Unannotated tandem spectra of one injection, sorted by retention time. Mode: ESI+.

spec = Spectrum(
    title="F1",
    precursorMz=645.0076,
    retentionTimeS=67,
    ms2=[(208.8868, 83), (244.9252, 97), (336.9964, 60), (341.0764, 97), (519.0170, 60), (527.8652, 73), (543.9658, 60), (546.1374, 100), (568.0361, 57), (601.9593, 67)]
)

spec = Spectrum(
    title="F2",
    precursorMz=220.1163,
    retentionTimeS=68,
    ms2=[(90.0537, 11), (98.0229, 3), (103.0681, 4), (124.0743, 4), (143.9476, 2), (144.9765, 3), (184.0979, 17), (202.1085, 16), (220.1172, 100)]
)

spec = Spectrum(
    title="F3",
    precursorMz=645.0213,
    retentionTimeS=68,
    ms2=[(132.9907, 23), (258.8249, 18), (269.0830, 19), (320.3297, 20), (369.6792, 18), (419.4739, 30), (464.9290, 23), (481.2991, 26), (499.9408, 23), (645.0127, 100)]
)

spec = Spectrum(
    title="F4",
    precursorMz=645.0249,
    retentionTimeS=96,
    ms2=[(272.8536, 56), (319.1073, 64), (321.9531, 72), (391.9767, 80), (428.9291, 59), (430.7205, 64), (544.7847, 72), (592.3607, 100), (597.7502, 69), (622.0400, 56)]
)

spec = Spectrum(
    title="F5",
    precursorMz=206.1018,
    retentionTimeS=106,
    ms2=[(116.0585, 8), (132.0903, 9), (142.0631, 9), (143.0717, 11), (146.0594, 50), (147.0612, 14), (159.0918, 10), (170.0621, 16), (188.0710, 100), (189.0832, 11)]
)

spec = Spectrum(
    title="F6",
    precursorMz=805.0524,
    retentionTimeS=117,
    ms2=[(186.0367, 12), (255.0284, 9), (541.0104, 9), (585.4535, 9), (622.0252, 9), (622.0710, 10), (644.0040, 100), (645.0057, 11), (698.9687, 10), (780.5873, 9)]
)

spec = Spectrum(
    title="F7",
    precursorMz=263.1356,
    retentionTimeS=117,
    ms2=[(102.0158, 4), (132.9608, 6), (162.0920, 4), (164.9263, 4), (201.9292, 5), (234.9572, 6), (236.0004, 4), (261.0525, 6), (261.1297, 100), (263.1341, 60)]
)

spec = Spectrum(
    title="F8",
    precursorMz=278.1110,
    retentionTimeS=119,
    ms2=[(143.0017, 10), (171.1022, 12), (198.1141, 10), (204.9294, 8), (218.1102, 12), (223.0153, 11), (225.0445, 8), (230.9000, 8), (263.0802, 9), (276.1159, 100)]
)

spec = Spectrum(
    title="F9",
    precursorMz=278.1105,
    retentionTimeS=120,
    ms2=[(103.0426, 7), (163.0246, 9), (168.9211, 6), (175.0081, 6), (188.9765, 6), (190.9512, 6), (199.0701, 6), (275.1182, 11), (276.1127, 100), (278.1077, 18)]
)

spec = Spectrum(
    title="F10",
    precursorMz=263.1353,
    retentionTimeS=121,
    ms2=[(119.0817, 4), (186.0882, 3), (195.0964, 5), (220.9588, 5), (244.0240, 3), (260.7126, 2), (261.1313, 100), (261.2217, 3), (263.1378, 24)]
)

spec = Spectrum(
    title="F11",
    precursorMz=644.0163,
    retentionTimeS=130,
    ms2=[(175.1494, 8), (228.9603, 9), (240.0926, 9), (311.2278, 8), (453.9934, 8), (567.6500, 13), (571.5402, 9), (641.0067, 16), (641.5138, 15), (644.0165, 100)]
)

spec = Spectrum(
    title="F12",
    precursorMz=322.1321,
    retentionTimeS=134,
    ms2=[(163.0268, 8), (233.0797, 6), (261.1304, 6), (262.1390, 7), (280.1312, 6), (299.9879, 6), (319.1322, 7), (320.1020, 6), (320.1396, 100), (322.1318, 36)]
)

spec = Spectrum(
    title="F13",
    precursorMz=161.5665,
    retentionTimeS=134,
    ms2=[(101.9944, 11), (103.9988, 15), (113.0321, 14), (117.9942, 13), (126.0436, 56), (135.0507, 12), (137.0604, 18), (139.0501, 84), (148.0591, 100), (157.0044, 14)]
)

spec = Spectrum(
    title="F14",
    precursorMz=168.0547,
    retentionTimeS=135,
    ms2=[(113.0356, 6), (114.9704, 9), (123.1193, 5), (126.0448, 25), (139.0514, 19), (146.0369, 18), (148.0527, 7), (151.0958, 6), (155.0512, 7), (168.0545, 100)]
)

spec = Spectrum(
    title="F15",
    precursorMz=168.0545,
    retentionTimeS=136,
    ms2=[(91.0258, 4), (117.0711, 4), (125.9847, 3), (139.0522, 31), (139.0734, 5), (146.0444, 4), (148.0582, 11), (150.0563, 4), (153.0304, 3), (168.0538, 100)]
)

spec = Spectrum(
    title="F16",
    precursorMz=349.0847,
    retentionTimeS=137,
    ms2=[(142.0493, 11), (176.9381, 7), (177.9930, 7), (186.0992, 11), (208.9668, 8), (285.1571, 8), (298.0053, 8), (324.7637, 11), (347.1664, 25), (349.0886, 100)]
)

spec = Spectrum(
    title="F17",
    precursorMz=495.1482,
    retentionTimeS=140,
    ms2=[(128.0209, 10), (237.0533, 9), (353.0452, 8), (375.2041, 12), (376.2064, 13), (414.0596, 13), (438.2084, 9), (444.8941, 9), (493.1289, 9), (495.1490, 100)]
)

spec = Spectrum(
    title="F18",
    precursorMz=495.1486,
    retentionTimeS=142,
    ms2=[(95.9139, 4), (199.0950, 4), (200.0948, 4), (238.1086, 4), (286.0494, 6), (325.9790, 4), (351.0376, 4), (375.2003, 18), (492.7486, 4), (495.1471, 100)]
)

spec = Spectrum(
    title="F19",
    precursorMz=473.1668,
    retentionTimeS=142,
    ms2=[(208.9835, 8), (243.0434, 8), (274.9689, 9), (279.1211, 8), (281.1718, 9), (360.1350, 9), (385.0490, 13), (393.2063, 100), (394.2063, 40), (471.1433, 13)]
)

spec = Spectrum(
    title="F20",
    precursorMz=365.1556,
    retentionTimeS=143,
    ms2=[(164.0734, 3), (184.2078, 3), (225.0119, 2), (231.0825, 2), (263.8694, 3), (283.9602, 2), (292.9213, 2), (346.1826, 3), (363.1602, 40), (365.1577, 100)]
)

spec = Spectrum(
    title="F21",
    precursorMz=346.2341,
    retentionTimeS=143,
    ms2=[(89.0595, 51), (90.0632, 3), (133.0855, 48), (134.0881, 3), (177.1115, 17), (283.1762, 3), (327.2008, 100), (328.2058, 32), (329.2061, 7), (344.2287, 5)]
)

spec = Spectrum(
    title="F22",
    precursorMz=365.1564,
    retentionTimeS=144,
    ms2=[(97.0309, 1), (102.0554, 1), (305.1554, 6), (306.1623, 1), (363.1628, 94), (365.1566, 100)]
)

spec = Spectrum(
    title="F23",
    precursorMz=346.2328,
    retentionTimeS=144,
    ms2=[(89.0595, 38), (133.0856, 41), (134.0885, 3), (177.1118, 17), (221.1377, 5), (283.1752, 4), (327.2012, 100), (328.2044, 30), (329.2056, 4), (344.2280, 6)]
)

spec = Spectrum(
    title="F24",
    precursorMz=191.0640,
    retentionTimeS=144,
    ms2=[(133.0631, 11), (135.0311, 11), (138.0303, 12), (139.9816, 16), (147.0377, 34), (158.9739, 11), (161.0648, 48), (167.9764, 33), (178.9990, 22), (191.0630, 100)]
)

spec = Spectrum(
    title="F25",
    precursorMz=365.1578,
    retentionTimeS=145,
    ms2=[(305.1572, 8), (306.1608, 1), (363.1621, 100), (365.1590, 20)]
)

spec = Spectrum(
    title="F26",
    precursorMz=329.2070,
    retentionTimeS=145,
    ms2=[(89.0594, 100), (90.0627, 8), (133.0857, 93), (134.0893, 8), (177.1116, 35), (178.1137, 5), (221.1395, 11), (239.1480, 7), (283.1747, 8), (327.2006, 94)]
)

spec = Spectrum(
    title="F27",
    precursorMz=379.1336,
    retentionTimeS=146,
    ms2=[(145.0224, 3), (177.0408, 3), (233.0745, 5), (277.0935, 3), (319.1350, 27), (320.1425, 3), (321.1246, 2), (377.0884, 2), (377.1421, 100), (379.1360, 68)]
)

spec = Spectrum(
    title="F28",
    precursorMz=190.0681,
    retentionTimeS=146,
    ms2=[(117.0371, 5), (118.9975, 5), (120.0269, 5), (126.0449, 5), (139.0505, 23), (146.0398, 13), (161.0646, 47), (167.9727, 6), (181.0410, 10), (190.0688, 100)]
)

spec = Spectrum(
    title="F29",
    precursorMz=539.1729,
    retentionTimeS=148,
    ms2=[(342.1372, 4), (356.0432, 4), (356.4014, 5), (391.1543, 4), (419.2244, 22), (437.2348, 4), (439.2469, 5), (451.1417, 5), (537.1848, 4), (539.1738, 100)]
)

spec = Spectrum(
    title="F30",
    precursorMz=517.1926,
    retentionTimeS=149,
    ms2=[(200.9883, 8), (241.0488, 7), (299.1318, 8), (325.1539, 12), (329.1517, 8), (411.0045, 8), (437.2351, 100), (438.2445, 26), (439.2551, 7), (445.1562, 9)]
)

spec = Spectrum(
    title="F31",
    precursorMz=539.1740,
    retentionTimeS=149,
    ms2=[(151.0749, 4), (231.0638, 4), (382.0087, 3), (419.2228, 14), (437.0555, 6), (437.2280, 6), (467.1445, 4), (482.8339, 4), (524.2508, 4), (539.1759, 100)]
)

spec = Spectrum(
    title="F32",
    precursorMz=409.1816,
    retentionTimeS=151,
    ms2=[(89.0632, 2), (140.9132, 2), (205.0277, 2), (258.1119, 2), (294.6830, 2), (351.3484, 2), (363.1666, 2), (407.0751, 2), (407.1873, 31), (409.1825, 100)]
)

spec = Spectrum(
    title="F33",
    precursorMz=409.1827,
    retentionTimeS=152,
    ms2=[(128.9606, 1), (189.0415, 1), (194.1959, 1), (273.9884, 1), (283.0885, 1), (339.8813, 1), (383.9765, 1), (386.2620, 1), (407.1904, 12), (409.1826, 100)]
)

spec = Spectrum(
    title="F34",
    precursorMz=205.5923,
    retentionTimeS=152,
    ms2=[(139.0525, 56), (145.0197, 23), (148.0561, 22), (161.0656, 100), (163.0282, 32), (165.0266, 8), (181.0379, 10), (182.9793, 9), (183.0782, 93), (189.0426, 19)]
)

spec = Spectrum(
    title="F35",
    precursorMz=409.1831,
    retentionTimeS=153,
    ms2=[(349.1830, 8), (407.1027, 2), (407.1891, 100), (409.1835, 62)]
)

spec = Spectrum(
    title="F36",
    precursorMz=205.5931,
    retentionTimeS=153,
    ms2=[(118.9997, 10), (126.0444, 30), (139.0531, 47), (145.0189, 13), (161.0642, 78), (163.0270, 12), (181.0401, 9), (183.0790, 100), (184.0817, 17), (189.0446, 18)]
)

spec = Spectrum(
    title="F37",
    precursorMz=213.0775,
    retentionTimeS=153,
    ms2=[(138.0352, 13), (138.0703, 8), (139.0509, 6), (147.0277, 7), (160.0453, 11), (161.0639, 12), (182.0613, 7), (183.0778, 26), (206.0178, 8), (213.0759, 100)]
)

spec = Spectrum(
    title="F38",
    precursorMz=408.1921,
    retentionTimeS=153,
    ms2=[(349.1835, 54), (350.1852, 10), (351.1899, 2), (408.1926, 100)]
)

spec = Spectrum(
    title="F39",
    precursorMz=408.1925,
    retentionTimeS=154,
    ms2=[(349.1836, 55), (350.1852, 11), (351.1884, 3), (408.1927, 100)]
)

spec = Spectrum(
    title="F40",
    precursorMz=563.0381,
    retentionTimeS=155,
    ms2=[(156.0124, 4), (271.0268, 9), (293.0148, 100), (294.0196, 19), (295.0183, 10), (308.9726, 4), (311.0238, 11), (363.0131, 4), (481.2617, 40), (482.2695, 6)]
)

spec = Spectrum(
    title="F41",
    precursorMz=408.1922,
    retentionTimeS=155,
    ms2=[(349.1470, 4), (349.1833, 48), (350.1869, 7), (408.1927, 100)]
)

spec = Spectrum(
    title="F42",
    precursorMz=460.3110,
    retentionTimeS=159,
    ms2=[(89.0582, 15), (133.0874, 17), (177.1028, 8), (263.1160, 6), (265.1006, 7), (346.8962, 6), (415.2522, 53), (416.2795, 9), (444.1482, 6), (460.3079, 100)]
)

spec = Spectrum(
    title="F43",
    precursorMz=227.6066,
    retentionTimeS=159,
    ms2=[(100.9919, 7), (145.0145, 16), (161.0651, 45), (163.0269, 28), (181.0369, 12), (183.0781, 34), (189.0424, 32), (205.0916, 100), (207.0548, 59), (225.0613, 8)]
)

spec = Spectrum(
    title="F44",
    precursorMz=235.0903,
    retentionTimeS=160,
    ms2=[(138.0316, 23), (147.0386, 33), (160.0470, 16), (160.9902, 17), (178.9969, 21), (182.0616, 14), (204.0706, 17), (205.0146, 37), (207.0518, 13), (235.0901, 100)]
)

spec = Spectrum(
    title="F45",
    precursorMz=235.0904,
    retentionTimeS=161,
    ms2=[(139.0547, 31), (147.0376, 62), (160.0395, 25), (161.0668, 80), (163.0271, 29), (168.0526, 38), (179.0019, 27), (183.0822, 34), (205.0934, 70), (235.0902, 100)]
)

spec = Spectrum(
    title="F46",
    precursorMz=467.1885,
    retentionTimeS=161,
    ms2=[(189.0453, 3), (227.1036, 3), (277.0969, 4), (278.2557, 2), (345.1486, 2), (349.1815, 6), (407.1881, 19), (408.1975, 5), (465.1958, 100), (467.1880, 86)]
)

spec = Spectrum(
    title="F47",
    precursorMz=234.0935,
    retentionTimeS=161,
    ms2=[(147.0338, 8), (159.0314, 8), (159.0475, 10), (161.0641, 26), (163.0253, 7), (174.0733, 7), (183.0767, 14), (189.0454, 10), (205.0903, 9), (234.0939, 100)]
)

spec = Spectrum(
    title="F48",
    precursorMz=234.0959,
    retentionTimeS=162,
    ms2=[(139.0517, 12), (154.9517, 7), (161.0659, 9), (173.0807, 9), (174.0742, 6), (182.0602, 6), (183.0819, 11), (191.9703, 6), (205.0693, 6), (234.0958, 100)]
)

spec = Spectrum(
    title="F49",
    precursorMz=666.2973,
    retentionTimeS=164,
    ms2=[(103.0376, 4), (267.0835, 4), (303.1134, 5), (496.8074, 4), (496.9698, 8), (532.8647, 6), (545.7936, 4), (551.9754, 4), (569.3160, 100), (570.3256, 15)]
)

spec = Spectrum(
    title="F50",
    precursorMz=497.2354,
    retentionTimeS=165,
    ms2=[(188.0202, 1), (271.1094, 1), (316.0102, 1), (407.1987, 1), (443.7043, 1), (479.2434, 1), (495.1204, 1), (495.1741, 1), (495.2407, 11), (497.2343, 100)]
)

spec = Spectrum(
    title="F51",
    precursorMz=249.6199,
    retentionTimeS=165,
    ms2=[(139.0540, 14), (145.0170, 11), (161.0655, 24), (163.0237, 9), (183.0792, 25), (196.0882, 15), (205.0921, 27), (207.0542, 25), (227.1043, 100), (233.0719, 15)]
)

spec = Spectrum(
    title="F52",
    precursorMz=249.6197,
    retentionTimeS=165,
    ms2=[(145.0159, 20), (161.0652, 25), (163.0277, 16), (183.0771, 25), (189.0425, 17), (205.0910, 27), (207.0550, 31), (225.0642, 9), (227.1043, 100), (233.0692, 20)]
)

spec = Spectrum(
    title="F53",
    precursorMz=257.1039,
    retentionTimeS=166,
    ms2=[(138.0351, 17), (147.0383, 47), (148.0375, 28), (160.0479, 31), (178.9975, 22), (182.0599, 38), (204.0052, 19), (205.0184, 35), (249.0431, 37), (257.1024, 100)]
)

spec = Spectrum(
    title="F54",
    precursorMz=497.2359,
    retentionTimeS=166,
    ms2=[(437.2351, 11), (438.2411, 3), (495.2408, 100), (497.2368, 24)]
)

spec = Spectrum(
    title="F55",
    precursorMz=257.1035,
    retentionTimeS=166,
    ms2=[(147.0371, 100), (160.0471, 60), (161.0593, 38), (168.0574, 35), (176.9881, 43), (182.0587, 35), (204.0702, 30), (205.0907, 32), (249.0460, 33), (257.1027, 55)]
)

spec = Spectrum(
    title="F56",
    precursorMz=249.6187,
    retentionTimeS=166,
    ms2=[(139.0525, 15), (161.0647, 39), (163.0269, 18), (174.0737, 20), (183.0776, 16), (189.0419, 28), (205.0913, 30), (207.0527, 50), (227.1031, 100), (233.0704, 43)]
)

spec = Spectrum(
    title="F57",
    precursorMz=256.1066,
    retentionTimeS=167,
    ms2=[(147.0368, 16), (161.0672, 30), (174.0736, 20), (181.0567, 10), (183.0762, 20), (205.0939, 10), (207.0548, 10), (227.1051, 10), (251.0799, 10), (256.1043, 100)]
)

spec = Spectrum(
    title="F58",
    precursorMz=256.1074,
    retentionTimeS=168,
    ms2=[(138.0340, 11), (160.0461, 18), (168.0533, 23), (174.0013, 9), (182.0577, 11), (183.0772, 27), (204.0689, 11), (205.0887, 23), (233.0766, 17), (256.1070, 100)]
)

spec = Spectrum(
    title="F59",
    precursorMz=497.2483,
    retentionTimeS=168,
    ms2=[(437.2342, 11), (438.2391, 3), (495.2408, 100), (497.2426, 6)]
)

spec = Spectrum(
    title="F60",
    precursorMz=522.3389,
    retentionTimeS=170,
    ms2=[(89.0594, 48), (133.0856, 50), (134.0891, 4), (177.1119, 20), (221.1385, 7), (503.3062, 100), (504.3098, 24), (505.3120, 6), (520.3329, 93), (522.3398, 5)]
)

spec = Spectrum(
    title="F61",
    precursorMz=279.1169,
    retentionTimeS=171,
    ms2=[(89.0616, 15), (138.0358, 16), (147.0386, 76), (160.0466, 29), (178.9997, 15), (182.0576, 51), (204.0708, 41), (205.0193, 29), (231.0311, 16), (279.1187, 100)]
)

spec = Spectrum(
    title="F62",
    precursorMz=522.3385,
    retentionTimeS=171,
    ms2=[(89.0597, 48), (133.0858, 47), (177.1124, 24), (221.1383, 7), (265.1648, 4), (503.3069, 100), (504.3094, 21), (505.3114, 6), (520.3328, 93), (522.3394, 6)]
)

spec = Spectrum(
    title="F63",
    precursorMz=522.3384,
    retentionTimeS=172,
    ms2=[(89.0595, 48), (133.0856, 45), (177.1118, 22), (221.1386, 7), (265.1644, 4), (503.3063, 100), (504.3095, 21), (505.3144, 5), (520.3326, 89), (522.3381, 5)]
)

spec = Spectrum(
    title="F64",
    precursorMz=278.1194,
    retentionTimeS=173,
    ms2=[(133.0212, 9), (137.0411, 8), (146.0431, 18), (162.0675, 12), (163.0155, 8), (196.0845, 12), (207.0503, 8), (225.0898, 10), (227.1025, 10), (278.1200, 100)]
)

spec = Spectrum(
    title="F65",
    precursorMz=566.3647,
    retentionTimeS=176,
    ms2=[(89.0595, 27), (133.0856, 27), (177.1118, 12), (221.1380, 4), (265.1646, 2), (547.3324, 65), (548.3353, 17), (549.3392, 4), (564.3591, 100), (566.3659, 6)]
)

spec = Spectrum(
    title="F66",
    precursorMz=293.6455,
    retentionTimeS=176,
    ms2=[(145.0173, 21), (163.0281, 24), (174.0743, 26), (189.0452, 19), (207.0523, 35), (233.0714, 23), (249.1159, 37), (251.0811, 51), (271.1305, 100), (277.0974, 38)]
)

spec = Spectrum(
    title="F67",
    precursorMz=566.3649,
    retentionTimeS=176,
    ms2=[(89.0595, 26), (133.0857, 30), (177.1118, 14), (221.1381, 5), (265.1644, 3), (547.3323, 65), (548.3362, 18), (549.3386, 4), (564.3593, 100), (566.3637, 7)]
)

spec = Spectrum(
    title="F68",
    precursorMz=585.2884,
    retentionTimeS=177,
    ms2=[(525.2905, 8), (526.2987, 4), (527.2958, 1), (583.1889, 1), (583.2944, 82), (583.3896, 1), (585.2877, 100)]
)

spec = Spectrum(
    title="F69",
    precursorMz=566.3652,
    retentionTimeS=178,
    ms2=[(87.0439, 4), (89.0596, 36), (133.0857, 36), (177.1123, 15), (221.1386, 4), (547.3318, 67), (548.3353, 17), (549.3392, 3), (564.3594, 100), (566.3641, 4)]
)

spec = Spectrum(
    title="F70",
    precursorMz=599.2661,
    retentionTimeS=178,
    ms2=[(225.0513, 4), (277.0934, 6), (328.9666, 3), (407.1787, 3), (481.2614, 10), (539.2707, 20), (540.2784, 5), (541.2604, 4), (597.2735, 100), (599.2677, 50)]
)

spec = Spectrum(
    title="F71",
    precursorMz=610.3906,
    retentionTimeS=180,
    ms2=[(87.0443, 2), (89.0595, 20), (133.0858, 22), (177.1121, 9), (221.1381, 3), (591.3587, 43), (592.3612, 13), (593.3644, 4), (608.3848, 100), (610.3911, 8)]
)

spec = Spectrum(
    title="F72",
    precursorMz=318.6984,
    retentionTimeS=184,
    ms2=[(80.0545, 21), (89.0594, 100), (102.0672, 15), (111.0719, 6), (124.0817, 22), (133.0858, 81), (146.0933, 10), (155.0990, 24), (177.1115, 33), (221.1392, 9)]
)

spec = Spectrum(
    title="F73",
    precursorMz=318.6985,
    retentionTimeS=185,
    ms2=[(80.0543, 21), (89.0596, 100), (102.0677, 27), (124.0809, 21), (133.0857, 93), (146.0945, 14), (155.0985, 25), (177.1123, 49), (199.1244, 7), (221.1387, 8)]
)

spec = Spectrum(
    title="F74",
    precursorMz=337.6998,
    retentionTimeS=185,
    ms2=[(89.0590, 100), (133.0846, 55), (144.0753, 53), (166.0906, 64), (177.1119, 41), (188.1041, 61), (251.0774, 48), (277.0962, 40), (315.1581, 77), (329.1903, 45)]
)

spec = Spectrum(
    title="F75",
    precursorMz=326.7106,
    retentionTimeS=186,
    ms2=[(89.0597, 77), (133.0855, 100), (144.0765, 15), (146.0932, 21), (155.0990, 23), (164.0683, 20), (166.0907, 32), (177.1134, 28), (182.0777, 27), (188.1046, 21)]
)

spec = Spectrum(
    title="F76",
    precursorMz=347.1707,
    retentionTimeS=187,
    ms2=[(85.0574, 4), (120.0415, 4), (143.9617, 3), (147.0363, 6), (188.1013, 4), (204.0694, 3), (231.0908, 3), (263.1219, 3), (345.1536, 3), (347.1678, 100)]
)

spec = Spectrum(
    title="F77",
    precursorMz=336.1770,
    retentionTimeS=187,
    ms2=[(89.0597, 100), (133.0858, 84), (144.0752, 32), (161.0686, 52), (166.0866, 41), (177.1108, 43), (210.1139, 47), (315.1558, 100), (321.1246, 31), (329.1806, 52)]
)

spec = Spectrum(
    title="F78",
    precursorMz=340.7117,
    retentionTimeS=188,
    ms2=[(80.0543, 13), (89.0596, 100), (102.0678, 24), (124.0801, 17), (133.0857, 93), (146.0935, 12), (155.0994, 22), (177.1115, 34), (199.1260, 8), (221.1384, 12)]
)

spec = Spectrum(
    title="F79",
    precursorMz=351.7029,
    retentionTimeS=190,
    ms2=[(89.0596, 100), (122.0629, 9), (133.0855, 46), (134.0885, 13), (144.0775, 63), (166.0899, 48), (177.1122, 29), (188.1026, 29), (210.1158, 20), (287.1448, 8)]
)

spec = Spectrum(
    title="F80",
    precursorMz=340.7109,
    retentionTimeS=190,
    ms2=[(80.0547, 25), (89.0597, 89), (102.0666, 29), (111.0732, 9), (124.0804, 23), (133.0858, 100), (146.0936, 10), (155.0999, 13), (177.1119, 29), (199.1261, 8)]
)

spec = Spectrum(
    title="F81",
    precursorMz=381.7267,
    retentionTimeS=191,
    ms2=[(89.0597, 100), (133.0847, 65), (144.0777, 49), (166.0897, 51), (177.1124, 40), (188.1037, 48), (210.1171, 32), (232.1295, 20), (251.0804, 11), (373.2151, 54)]
)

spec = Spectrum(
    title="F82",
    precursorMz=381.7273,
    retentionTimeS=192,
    ms2=[(89.0593, 100), (133.0856, 70), (144.0769, 23), (166.0906, 48), (177.1133, 31), (188.1039, 37), (210.1178, 20), (232.1303, 18), (362.2201, 11), (373.2156, 29)]
)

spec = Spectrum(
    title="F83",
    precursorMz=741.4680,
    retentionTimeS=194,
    ms2=[(87.0425, 16), (89.0587, 66), (131.0698, 8), (133.0855, 85), (177.1137, 27), (191.0905, 8), (221.1414, 12), (723.4344, 51), (724.4399, 17), (741.4673, 100)]
)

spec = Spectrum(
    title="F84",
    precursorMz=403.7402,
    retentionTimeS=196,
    ms2=[(89.0595, 100), (133.0854, 90), (144.0769, 37), (166.0895, 53), (177.1111, 45), (188.1022, 54), (210.1176, 33), (232.1286, 22), (384.7376, 22), (395.2288, 50)]
)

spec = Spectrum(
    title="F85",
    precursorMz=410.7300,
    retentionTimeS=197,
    ms2=[(89.0600, 94), (103.0359, 45), (133.0863, 100), (166.0967, 76), (173.0791, 52), (177.1074, 77), (195.0953, 70), (243.1572, 50), (276.1517, 48), (400.2547, 43)]
)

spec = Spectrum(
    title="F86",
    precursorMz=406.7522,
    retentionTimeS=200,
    ms2=[(80.0547, 11), (87.0454, 8), (89.0591, 100), (102.0672, 8), (124.0812, 20), (133.0858, 98), (146.0929, 26), (155.0984, 12), (168.1104, 17), (177.1117, 30)]
)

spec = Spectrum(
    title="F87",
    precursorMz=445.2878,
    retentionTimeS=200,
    ms2=[(89.0588, 100), (133.0851, 82), (177.1122, 48), (188.1037, 18), (199.1274, 24), (232.1262, 19), (428.2646, 36), (439.2527, 33), (443.2364, 61), (443.7341, 18)]
)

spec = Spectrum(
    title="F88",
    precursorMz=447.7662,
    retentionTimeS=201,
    ms2=[(89.0588, 72), (133.0851, 100), (166.0896, 49), (177.1118, 36), (188.1029, 36), (210.1163, 32), (221.1409, 29), (254.1420, 29), (439.2546, 74), (439.7555, 29)]
)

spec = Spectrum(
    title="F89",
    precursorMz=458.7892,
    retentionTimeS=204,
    ms2=[(89.0591, 88), (133.0854, 100), (166.0900, 26), (177.1131, 49), (188.1024, 25), (199.1260, 21), (210.1155, 17), (221.1410, 26), (243.1533, 18), (457.2364, 31)]
)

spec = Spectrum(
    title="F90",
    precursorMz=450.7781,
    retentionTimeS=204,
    ms2=[(80.0540, 12), (87.0452, 16), (89.0591, 99), (102.0682, 24), (124.0811, 16), (133.0852, 100), (155.0992, 40), (177.1139, 70), (199.1294, 21), (221.1392, 15)]
)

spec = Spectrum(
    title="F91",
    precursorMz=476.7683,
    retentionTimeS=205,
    ms2=[(89.0564, 54), (99.0436, 54), (124.0820, 59), (133.0827, 64), (195.1047, 47), (239.1192, 96), (243.1544, 54), (459.2305, 58), (468.2603, 100), (476.7733, 60)]
)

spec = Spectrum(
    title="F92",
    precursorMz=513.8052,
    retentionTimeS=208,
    ms2=[(89.0598, 100), (133.0878, 83), (144.0779, 39), (177.1121, 59), (221.1382, 28), (232.1290, 32), (502.8144, 26), (505.2973, 59), (505.7946, 35), (513.8114, 53)]
)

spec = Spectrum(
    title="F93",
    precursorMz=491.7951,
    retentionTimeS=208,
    ms2=[(89.0592, 90), (133.0854, 100), (155.1006, 19), (177.1116, 39), (188.1020, 19), (221.1404, 29), (232.1274, 18), (243.1491, 16), (483.7892, 15), (484.2921, 19)]
)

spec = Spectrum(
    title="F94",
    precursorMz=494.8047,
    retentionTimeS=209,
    ms2=[(80.0538, 9), (89.0597, 71), (124.0834, 9), (131.0666, 9), (133.0850, 100), (146.0924, 13), (155.0996, 8), (177.1127, 66), (199.1291, 14), (221.1402, 28)]
)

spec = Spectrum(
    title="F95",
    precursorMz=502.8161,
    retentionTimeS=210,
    ms2=[(89.0599, 86), (90.0646, 13), (133.0858, 100), (155.0992, 10), (166.0903, 26), (177.1126, 58), (199.1243, 16), (221.1369, 20), (501.2601, 20), (502.8120, 11)]
)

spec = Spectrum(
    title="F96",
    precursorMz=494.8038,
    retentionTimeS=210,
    ms2=[(80.0532, 17), (89.0599, 92), (124.0794, 22), (131.0715, 15), (133.0850, 100), (155.0975, 41), (177.1130, 61), (199.1274, 21), (221.1383, 45), (232.1361, 17)]
)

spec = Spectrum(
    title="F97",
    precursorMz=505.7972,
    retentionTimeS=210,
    ms2=[(89.0604, 82), (133.0853, 100), (155.0979, 17), (166.0902, 32), (177.1120, 37), (188.1019, 47), (210.1223, 20), (221.1345, 46), (327.1412, 17), (457.3014, 19)]
)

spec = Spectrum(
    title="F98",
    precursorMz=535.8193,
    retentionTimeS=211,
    ms2=[(89.0601, 100), (133.0854, 86), (144.0772, 30), (177.1097, 52), (254.1391, 32), (524.8318, 23), (525.3400, 21), (527.3058, 62), (527.8089, 67), (535.8209, 52)]
)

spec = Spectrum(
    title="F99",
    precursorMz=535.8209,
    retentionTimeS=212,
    ms2=[(89.0603, 100), (133.0867, 70), (175.0935, 29), (177.1096, 66), (188.1026, 32), (210.1159, 59), (221.1410, 42), (254.1461, 30), (524.8292, 38), (527.3046, 86)]
)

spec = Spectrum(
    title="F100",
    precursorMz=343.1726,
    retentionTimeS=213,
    ms2=[(197.1021, 10), (200.0228, 9), (252.9852, 9), (259.1412, 9), (279.1527, 9), (299.0504, 8), (308.1891, 8), (334.0967, 8), (341.0516, 8), (343.1717, 100)]
)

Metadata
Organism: Homo sapiens
Mass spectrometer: maXis impact HD
Method: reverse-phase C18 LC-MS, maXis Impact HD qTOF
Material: stool (fecal swab)
Extract: 90% ethanol-water
Study: American Gut Phase 1 - Metabolomics
Keywords: human, stool, fecal, metabolome
Repository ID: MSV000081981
